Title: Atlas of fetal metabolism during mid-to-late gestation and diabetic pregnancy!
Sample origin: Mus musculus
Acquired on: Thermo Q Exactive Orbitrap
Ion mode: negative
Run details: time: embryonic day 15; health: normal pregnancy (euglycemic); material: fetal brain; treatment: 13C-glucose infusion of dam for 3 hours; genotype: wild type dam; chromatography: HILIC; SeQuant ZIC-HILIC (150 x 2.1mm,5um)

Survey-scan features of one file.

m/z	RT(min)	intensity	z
620.6462	18.78	2.0e4	-
118.9903	18.78	1.9e4	-
482.7986	18.78	1.6e4	-
234.9023	18.78	1.5e4	-
116.9540	18.84	2.3e5	-
116.9912	18.84	2.2e5	-
177.9301	18.84	2.2e5	-
360.7963	18.84	2.1e5	-
458.7546	18.84	2.0e5	-
414.7646	18.84	1.9e5	-
496.7100	18.84	1.8e5	-
116.9734	18.84	1.8e5	-
238.8968	18.84	1.7e5	-
520.7543	18.84	1.5e5	-
97.9824	18.84	1.5e5	-
222.9228	18.84	1.4e5	-
360.8610	18.84	1.3e5	-
240.8565	18.84	1.3e5	-
72.9615	18.84	1.2e5	-
134.9687	18.84	1.1e5	-
116.9755	18.84	9.7e4	-
198.8729	18.84	9.5e4	-
558.7098	18.84	9.5e4	1
498.7729	18.84	8.8e4	-
98.9472	18.84	8.5e4	-
159.0051	18.84	8.5e4	-
160.9550	18.84	8.3e4	-
636.6844	18.84	8.1e4	-
236.8201	18.84	8.0e4	-
116.9402	18.84	7.9e4	-
596.6664	18.84	7.3e4	-
498.7083	18.84	7.1e4	-
658.6661	18.84	7.1e4	-
160.9425	18.84	7.1e4	-
416.7628	18.84	6.9e4	-
150.9580	18.84	6.5e4	-
156.9382	18.84	6.3e4	-
243.9798	18.84	6.0e4	-
202.9004	18.84	6.0e4	-
138.9228	18.84	5.5e4	-
139.9434	18.84	5.5e4	-
198.9771	18.84	5.4e4	-
154.9074	18.84	5.4e4	-
514.6815	18.84	5.1e4	-
220.8517	18.84	5.0e4	-
598.6645	18.84	4.9e4	-
314.8501	18.84	4.8e4	-
638.6829	18.84	4.6e4	-
182.9093	18.84	4.6e4	-
141.9534	18.84	4.3e4	-
160.9391	18.84	4.1e4	-
598.7283	18.84	4.1e4	-
130.9738	18.84	4.1e4	-
72.9765	18.84	4.0e4	-
622.7084	18.84	3.8e4	-
150.9457	18.84	3.5e4	-
134.9241	18.84	3.3e4	-
240.8626	18.84	3.2e4	-
182.9037	18.84	3.1e4	-
244.8923	18.84	3.1e4	-
160.9762	18.84	3.0e4	-
298.8753	18.84	3.0e4	-
219.8811	18.84	3.0e4	-
118.9420	18.84	2.9e4	-
224.8825	18.84	2.9e4	-
240.8950	18.84	2.9e4	-
139.9560	18.84	2.9e4	-
818.5592	18.84	2.8e4	-
552.6755	18.84	2.7e4	-
95.9740	18.84	2.6e4	-
220.7983	18.84	2.6e4	-
302.8568	18.84	2.6e4	-
734.5766	18.84	2.5e4	-
834.5331	18.84	2.4e4	-
720.6663	18.84	2.4e4	-
500.7711	18.84	2.2e4	-
682.6469	18.84	2.2e4	-
94.9687	18.84	2.1e4	-
509.7307	18.84	2.1e4	-
118.9699	18.84	2.0e4	-
720.6019	18.84	1.8e4	-
878.4969	18.84	1.6e4	-
158.9686	18.84	1.6e4	-
115.9741	18.90	2.4e5	1
242.8942	18.90	2.1e5	-
376.7701	18.90	2.0e5	-
536.7282	18.90	2.0e5	-
474.7282	18.90	2.0e5	-
256.8691	18.90	1.7e5	-
232.9042	18.90	1.3e5	-
430.7383	18.90	1.2e5	-
72.9747	18.90	1.2e5	-
194.9480	18.90	1.1e5	-
512.6837	18.90	1.0e5	-
476.7264	18.90	9.7e4	-
174.9228	18.90	9.5e4	-
538.7263	18.90	8.7e4	-
301.8272	18.90	8.6e4	-
285.8533	18.90	8.5e4	-
116.9637	18.90	7.4e4	-
72.9846	18.90	7.2e4	-
340.8124	18.90	6.9e4	-
574.6840	18.90	6.8e4	-
159.9639	18.90	6.8e4	-
620.7104	18.90	6.6e4	-
674.6397	18.90	6.1e4	-
179.9095	18.90	5.3e4	-
203.9072	18.90	5.3e4	-
522.7524	18.90	5.2e4	-
176.9377	18.90	5.0e4	-
119.0002	18.90	5.0e4	-
138.9574	18.90	4.9e4	-
72.9709	18.90	4.8e4	-
196.9247	18.90	4.7e4	-
97.9635	18.90	4.6e4	-
696.6221	18.90	4.6e4	-
432.7363	18.90	4.6e4	-
115.0152	18.90	4.3e4	-
440.7687	18.90	4.1e4	-
220.9216	18.90	4.0e4	-
516.7186	18.90	3.7e4	-
114.9788	18.90	3.4e4	-
276.8943	18.90	3.4e4	-
179.9282	18.90	3.3e4	-
163.9354	18.90	3.0e4	-
341.8194	18.90	3.0e4	-
201.9441	18.90	2.9e4	-
138.9901	18.90	2.8e4	-
238.8841	18.90	2.8e4	-
636.6196	18.90	2.6e4	-
508.7316	18.90	2.6e4	-
600.7264	18.90	2.5e4	-
736.6391	18.90	2.4e4	-
166.0649	18.90	2.1e4	-
303.8252	18.90	1.9e4	-
874.4871	18.90	1.8e4	-
116.9456	18.95	2.1e5	-
116.9625	18.95	1.8e5	-
160.9694	18.95	1.3e5	-
116.9616	18.95	1.2e5	-
172.9159	18.95	1.0e5	-
198.9335	18.95	9.1e4	-
236.9018	18.95	7.9e4	-
154.9343	18.95	7.4e4	-
202.9168	18.95	7.0e4	-
236.8706	18.95	6.2e4	-
160.9537	18.95	6.2e4	-
266.0100	18.95	5.8e4	-
116.9649	18.95	5.3e4	-
634.6214	18.95	4.9e4	-
392.7831	18.95	4.8e4	-
612.6399	18.95	4.3e4	-
401.7828	18.95	4.3e4	-
116.9478	18.95	4.2e4	-
676.6377	18.95	4.2e4	-
154.9207	18.95	4.0e4	-
660.6645	18.95	3.9e4	-
712.5961	18.95	3.8e4	-
158.9103	18.95	3.6e4	-
614.6376	18.95	3.0e4	-
95.9944	18.95	3.0e4	-
578.6858	18.95	3.0e4	-
245.9768	18.95	2.9e4	-
160.9214	18.95	2.8e4	-
354.8276	18.95	2.6e4	-
636.6539	18.95	2.6e4	-
139.9921	18.95	2.5e4	-
222.0197	18.95	2.5e4	-
796.5785	18.95	2.5e4	-
194.9358	18.95	2.4e4	-
567.6958	18.95	2.4e4	-
197.9202	18.95	2.3e4	-
619.6782	18.95	2.3e4	-
144.9538	18.95	2.1e4	-
570.7002	18.95	1.9e4	-
550.7231	18.95	1.5e4	-
72.9516	19.01	9.1e4	-
116.9494	19.01	5.9e4	-
576.6820	19.01	4.7e4	-
296.8227	19.01	2.7e4	-
517.7179	19.01	2.7e4	-
667.6516	19.01	2.5e4	-
210.8810	19.01	2.2e4	-
72.9640	19.01	2.2e4	-
182.9878	19.07	1.4e5	-
116.9415	19.07	8.5e4	-
72.9752	19.07	7.4e4	-
566.6966	19.18	2.6e4	-
664.6718	19.24	1.5e4	-
183.0281	19.30	1.4e5	-
184.9517	19.30	3.6e4	-
95.0033	19.30	2.2e4	-
178.9021	19.30	1.5e4	-
182.9902	19.41	1.2e5	-
184.9880	19.41	5.0e4	-
91.0297	19.47	1.6e4	-
161.9434	19.53	1.6e4	-
534.7082	19.53	1.4e4	-
160.8957	19.58	2.2e4	-
183.0300	19.64	1.0e5	-
